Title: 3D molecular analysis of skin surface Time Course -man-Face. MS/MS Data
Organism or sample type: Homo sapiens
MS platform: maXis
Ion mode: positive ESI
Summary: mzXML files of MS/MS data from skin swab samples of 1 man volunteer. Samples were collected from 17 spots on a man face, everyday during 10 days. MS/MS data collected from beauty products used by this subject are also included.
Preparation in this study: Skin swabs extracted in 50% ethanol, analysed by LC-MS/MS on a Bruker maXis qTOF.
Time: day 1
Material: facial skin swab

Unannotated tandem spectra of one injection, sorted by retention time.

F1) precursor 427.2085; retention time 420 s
#m/z (Th);Height
427.2098;100.0
425.2138;27.2
142.9386;4.9
347.2443;3.1
327.2862;2.0
224.2748;1.9
151.0968;1.9
424.2725;1.9
386.2093;1.8
127.1507;1.8
235.8509;1.8
311.0700;1.8
425.2914;1.8
93.0681;1.7

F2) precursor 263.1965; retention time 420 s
#m/z (Th);Height
263.1972;100.0
224.0155;33.2
238.1642;32.6
254.9055;28.3
261.1652;21.2
77.0013;19.0
109.0435;19.0
230.0883;18.5
261.1115;18.5
222.1873;15.8
195.9243;14.7
224.0602;5.4
225.1012;4.9
217.8536;2.7

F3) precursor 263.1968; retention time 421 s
#m/z (Th);Height
263.1965;100.0
261.1319;50.0
95.0854;28.8
223.1051;26.5
158.1972;20.5
229.2017;16.7

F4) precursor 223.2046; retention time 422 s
#m/z (Th);Height
223.2086;100.0
121.0452;49.6
205.1983;38.9
221.1296;33.6
206.2019;32.8
135.1154;24.4
174.9817;19.1

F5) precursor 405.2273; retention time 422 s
#m/z (Th);Height
325.2720;100.0
326.2743;13.9
402.4042;10.7
122.0964;6.3
238.1493;5.8
325.3393;5.3
279.1549;5.1
403.2471;5.1
231.2068;5.0
291.1966;4.9
405.2280;4.8
232.2672;4.7
277.3157;4.5
324.9717;4.5

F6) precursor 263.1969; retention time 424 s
#m/z (Th);Height
146.8507;100.0
260.9691;78.8
261.1331;65.4
119.0109;61.5
122.1118;30.8
129.9988;9.6

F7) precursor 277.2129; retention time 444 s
#m/z (Th);Height
277.2133;100.0
218.2063;13.7
221.9382;12.5
237.2162;12.0
261.2425;11.6
244.2131;9.7
234.1394;9.2
275.1589;7.1
173.2039;4.7
121.1000;2.8
151.1506;2.8
261.0173;1.2

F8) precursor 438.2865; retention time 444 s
#m/z (Th);Height
438.2858;100.0
129.0791;16.5
397.2585;15.4
314.8268;14.9
354.1881;14.1
420.3626;13.3
421.3874;12.0
371.2245;11.7
436.3044;11.4
330.6724;10.6
436.3651;10.1
133.0872;9.6
142.9909;9.3
395.2617;9.3

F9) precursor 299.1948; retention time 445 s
#m/z (Th);Height
299.1955;100.0
125.0955;5.7
283.2671;5.1
253.2146;5.0
297.2398;4.7
237.2193;4.5
137.1308;4.1
271.2245;4.0
179.1474;3.9
195.1784;3.6
185.1452;3.2
188.8575;3.2
201.8606;3.1
177.1815;3.0

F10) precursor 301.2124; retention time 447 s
#m/z (Th);Height
299.1939;100.0
114.0971;23.1
255.2298;17.4
283.2687;17.1
254.2197;16.8
184.8827;14.0
248.9572;12.8
226.2373;12.2
283.1896;11.4
211.2103;11.1
217.8948;11.1
218.2122;11.1
231.1341;11.1
235.1973;11.1

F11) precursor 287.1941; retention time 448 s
#m/z (Th);Height
287.1954;100.0
254.8548;16.3
195.1035;15.3
225.2118;12.5
241.2458;12.5
125.1279;11.5
261.2426;11.2
131.1040;11.0
216.9235;11.0
117.0864;9.9
132.1109;9.9
124.1125;9.4
285.2096;9.2
243.2221;8.7

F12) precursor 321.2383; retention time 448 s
#m/z (Th);Height
321.2397;100.0
319.2203;22.8
241.2025;7.4
159.2052;6.5
261.2940;6.3
183.1387;6.2
129.0905;5.8
250.2182;5.5
259.2007;5.2
179.1395;5.1
319.2566;5.1
317.9954;4.7
318.9402;4.6
250.9586;4.4

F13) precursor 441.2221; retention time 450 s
#m/z (Th);Height
441.2273;100.0
439.3139;19.9
135.1223;15.6
315.1870;15.6
332.7638;15.0
293.7220;14.7
249.2148;14.4
439.3427;14.4
327.2502;14.1
361.3443;14.1
327.7437;13.8
191.1785;12.8
358.1771;12.5
165.0231;12.2

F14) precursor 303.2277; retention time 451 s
#m/z (Th);Height
303.2285;100.0
284.2791;11.6
109.1017;10.7
283.2684;10.4
220.2130;10.2
139.0745;9.8
173.2038;9.4
261.2419;9.4
237.2189;9.2
244.2365;8.7
257.8405;8.7
301.2042;8.5
245.0794;8.3
265.2173;8.1

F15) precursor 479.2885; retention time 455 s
#m/z (Th);Height
479.2906;100.0
477.3110;16.1
438.3958;15.3
471.8091;14.0
278.1645;12.9
344.2280;12.4
137.1331;11.3
177.1125;10.8
283.2592;10.8
217.1871;10.5
358.2333;10.5
133.0824;10.3
415.1228;10.0
117.0948;9.2

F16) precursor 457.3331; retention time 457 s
#m/z (Th);Height
331.2256;100.0
283.2493;91.5
439.3627;81.4
338.9345;76.3
427.0229;76.3
416.1773;74.6
202.1120;66.1
345.2290;66.1
366.9036;64.5
361.3322;62.8
395.0789;59.3
437.9287;59.3
258.0414;57.6
455.3438;57.6

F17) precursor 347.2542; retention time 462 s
#m/z (Th);Height
347.2547;100.0
345.2433;8.3
307.1858;5.5
181.0196;5.0
135.1223;4.9
215.9220;4.4
277.1499;4.4
243.8275;4.2
231.2309;3.8
169.1288;3.7
327.8914;3.5
218.7652;3.4
258.0482;3.4
303.2428;3.1

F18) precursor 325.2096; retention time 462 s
#m/z (Th);Height
325.2141;100.0
279.2313;29.8
323.2400;20.2
323.2159;19.8
153.0898;18.5
109.0976;18.1
135.1130;18.1
163.1518;17.7
323.1550;17.3
258.8641;16.5
279.0317;16.5
175.1159;14.1
270.1767;12.5
293.1798;11.3

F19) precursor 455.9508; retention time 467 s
#m/z (Th);Height
455.9526;100.0
429.3091;9.7
454.2979;9.7
454.2555;8.9
322.7436;8.6
443.1385;7.6
452.8059;7.4
224.2032;7.1
400.0995;6.5
377.2114;6.4
139.0768;6.0
301.1461;5.7
416.7791;5.5
436.4354;5.5

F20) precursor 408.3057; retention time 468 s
#m/z (Th);Height
250.1760;100.0
251.1798;53.3
266.1867;50.3
221.1738;48.5
294.1654;34.9
353.9407;32.0
134.9996;30.8
125.8523;30.2
222.1869;28.4
186.9477;27.2
220.1656;27.2
321.2579;24.3
383.3748;24.3
365.2886;22.5

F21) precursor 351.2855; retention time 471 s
#m/z (Th);Height
351.2867;100.0
349.2666;28.0
261.2200;12.9
140.0809;12.4
310.2598;12.4
313.2749;11.8
346.2660;11.5
202.9764;11.3
331.2932;11.3
331.3206;11.3
312.6869;10.7
206.0188;10.2
241.0634;10.2
313.2996;10.2

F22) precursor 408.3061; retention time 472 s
#m/z (Th);Height
250.1764;100.0
221.1748;45.7
236.1562;26.8
266.1692;25.6
267.1723;20.6
406.2096;20.1
222.1839;19.6
220.1653;18.5
248.1653;17.6
362.3042;17.3
149.9636;15.5
108.0419;14.3
150.0817;13.6
206.1486;12.7

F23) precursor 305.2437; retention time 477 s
#m/z (Th);Height
305.2462;100.0
105.0367;12.1
275.7569;10.4
289.2805;8.6
154.0641;7.9
274.1135;7.7
121.1044;7.1
303.1599;7.1
265.2499;6.6

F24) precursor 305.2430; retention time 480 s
#m/z (Th);Height
305.2439;100.0
94.1077;19.9
181.1642;18.8
289.1554;18.8
153.0971;16.7
295.1630;7.5
300.8802;3.2

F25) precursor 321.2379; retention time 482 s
#m/z (Th);Height
321.2422;100.0
245.1404;21.7
319.2275;21.7
319.1884;19.6
213.1814;18.8
319.2951;15.4
280.1929;13.7
265.2629;12.9
217.9165;2.1

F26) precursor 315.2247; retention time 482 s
#m/z (Th);Height
315.2269;100.0
272.2620;13.3
277.2158;9.6
255.2357;7.3
117.0904;6.7
138.1343;5.8
176.9350;5.8
234.2243;4.9
210.1209;4.8
271.2657;4.7
96.0873;4.6
253.2428;4.4
274.0405;4.4
313.2814;4.3

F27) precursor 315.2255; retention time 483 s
#m/z (Th);Height
315.2280;100.0
272.2607;23.0
273.2728;14.9
124.1300;14.0
290.2764;12.0
171.9094;11.4
244.7262;11.4
313.1511;10.5
188.0676;10.2
125.1031;9.3
271.2635;9.0
273.1747;8.7
254.2510;8.2
304.1512;7.9

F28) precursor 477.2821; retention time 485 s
#m/z (Th);Height
397.3238;100.0
398.3346;26.5
474.3167;13.9
477.2780;11.2
475.1886;11.0
474.8181;10.2
312.2646;9.6
475.2829;9.4
365.2705;9.2
437.2966;9.2
475.3324;8.8
276.9213;8.4
399.3363;8.4
348.1646;8.0

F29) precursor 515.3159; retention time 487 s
#m/z (Th);Height
515.3169;100.0
381.2725;22.4
513.3529;8.5
118.1242;7.0
475.2051;7.0
147.1158;6.8
159.1194;5.8
508.8211;5.8
208.0172;5.7
213.1232;5.7
213.1697;5.3
377.3231;5.0
439.3103;5.0
513.3979;5.0

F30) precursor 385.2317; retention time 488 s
#m/z (Th);Height
385.2324;100.0
315.2250;34.5
275.9745;10.7
171.0051;9.6
324.2574;9.2
125.0296;9.0
287.1261;7.8
211.1376;7.6
298.9909;7.2
323.2549;7.2
352.3283;7.2
134.9925;7.0
277.0865;7.0
351.8727;7.0

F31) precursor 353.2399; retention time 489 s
#m/z (Th);Height
353.2419;100.0
351.2782;20.7
331.3049;19.3
293.2719;10.5
253.2970;10.3
263.0276;9.6
166.0910;9.0
226.9713;8.2
332.3029;8.0
306.2482;7.6
307.2662;7.4
99.0599;7.2
232.9592;7.2
295.2726;7.2

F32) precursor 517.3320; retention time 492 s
#m/z (Th);Height
515.3144;100.0
441.3609;35.2
335.1098;29.6
515.8046;29.6
387.2427;29.0
244.9384;28.4
355.2565;25.9
514.3636;25.3
333.0544;22.8
414.3451;22.8
420.3790;22.8
329.2119;22.2
226.9534;21.0
476.3077;20.4

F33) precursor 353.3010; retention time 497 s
#m/z (Th);Height
353.3011;100.0
307.2649;30.2
331.2975;24.8
297.2838;17.3
129.0769;16.9
313.1306;15.8
332.2939;15.5
291.1322;14.7
313.2823;14.7
288.2191;13.7
299.1776;12.6
163.1519;12.2
226.9535;11.5
295.2899;11.5

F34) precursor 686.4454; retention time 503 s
#m/z (Th);Height
686.4465;100.0
683.4293;21.7
684.4321;18.6
680.9730;15.1
683.0884;15.1
672.4098;14.1
642.0580;13.1
651.6045;13.1
684.4901;13.1
485.8940;12.8
203.0558;12.1
353.2486;11.8
639.3981;11.8
594.9163;11.3

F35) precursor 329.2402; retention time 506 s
#m/z (Th);Height
329.2436;100.0
286.2831;39.2
325.8661;15.0
250.2563;14.4
287.2826;14.1
98.9828;13.7
327.1716;13.7
152.0698;13.1
327.2328;12.7
221.2187;12.4
268.2659;12.4
158.9292;12.1
205.8706;12.1
266.8864;11.8

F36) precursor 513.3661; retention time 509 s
#m/z (Th);Height
257.2496;100.0
230.2214;57.5
258.2535;56.5
117.0950;54.5
242.9274;50.5
115.1135;47.5
362.9160;47.5
465.3391;47.5
356.3905;44.4
207.1060;43.4
268.1493;43.4
369.2835;43.4
427.3009;43.4
243.1725;42.4

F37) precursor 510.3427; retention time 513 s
#m/z (Th);Height
510.3458;100.0
273.1687;14.4
185.1336;13.0
347.2744;11.0
197.1215;10.4
115.1156;10.1
292.6862;9.3
484.2199;9.0
184.0584;8.8
243.1694;8.6
210.1185;8.2
373.2180;8.2
429.2933;8.0
109.9517;7.9

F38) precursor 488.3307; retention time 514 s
#m/z (Th);Height
488.3272;100.0
226.9450;14.7
248.2015;13.8
254.1345;12.9
328.1913;12.9
420.7103;11.2
353.3479;10.3
365.3855;10.1
486.4128;8.6
322.0047;8.0
293.8250;7.2
376.4359;4.0
485.3730;2.3

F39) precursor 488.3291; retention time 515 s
#m/z (Th);Height
488.3307;100.0
358.7693;8.1
486.3335;7.4
147.1139;7.2
226.9507;7.0
349.1501;7.0
467.9922;6.8
453.2856;6.1
377.3089;6.0
485.3354;6.0
486.0922;6.0
352.8976;5.8
485.5833;5.8
222.9032;4.7

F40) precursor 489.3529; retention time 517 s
#m/z (Th);Height
489.3584;100.0
233.1201;39.9
317.1331;32.9
237.1209;29.4
368.1364;29.4
389.2306;29.4
285.9155;28.7
487.3468;25.9
235.1971;22.4
410.0615;21.7
216.9188;19.6
487.2633;19.6
486.1086;18.2
154.0491;17.5

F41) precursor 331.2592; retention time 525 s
#m/z (Th);Height
331.2598;100.0
111.1192;29.2
264.1328;25.8
329.1613;21.2
245.7708;17.9
171.1486;15.2
172.1839;15.2
155.9274;4.0
209.2221;4.0

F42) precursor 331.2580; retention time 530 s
#m/z (Th);Height
331.2607;100.0
329.2446;37.4
262.1055;35.0
329.1652;25.2
158.9542;8.1
231.7581;4.9
184.1664;4.1

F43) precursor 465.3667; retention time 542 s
#m/z (Th);Height
465.3692;100.0
128.0299;7.0
134.1156;5.1
220.1010;5.0
353.3312;5.0
429.2438;4.9
402.3446;4.7
290.2636;4.6
377.0110;4.5
362.9506;4.4
342.0866;4.3
263.1667;4.2
264.1329;4.2
442.1216;4.2

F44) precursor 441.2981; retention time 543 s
#m/z (Th);Height
441.2939;100.0
439.5049;43.9
439.2597;22.2
119.0826;20.4
149.1315;19.1
377.7882;19.1
177.1553;17.8
372.1729;17.8
214.2526;17.0
439.6560;16.5
439.3723;16.1
270.3144;15.6
288.1279;15.2
371.1715;14.8

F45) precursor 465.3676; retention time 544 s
#m/z (Th);Height
465.3737;100.0
158.9718;36.6
463.2979;28.0
301.8032;27.3
397.0725;25.5
463.3684;25.5
270.9726;24.2
463.5635;23.0
179.1024;22.4
207.8542;22.4
401.2795;21.7
393.1915;19.3
426.3336;18.6
441.1138;16.1
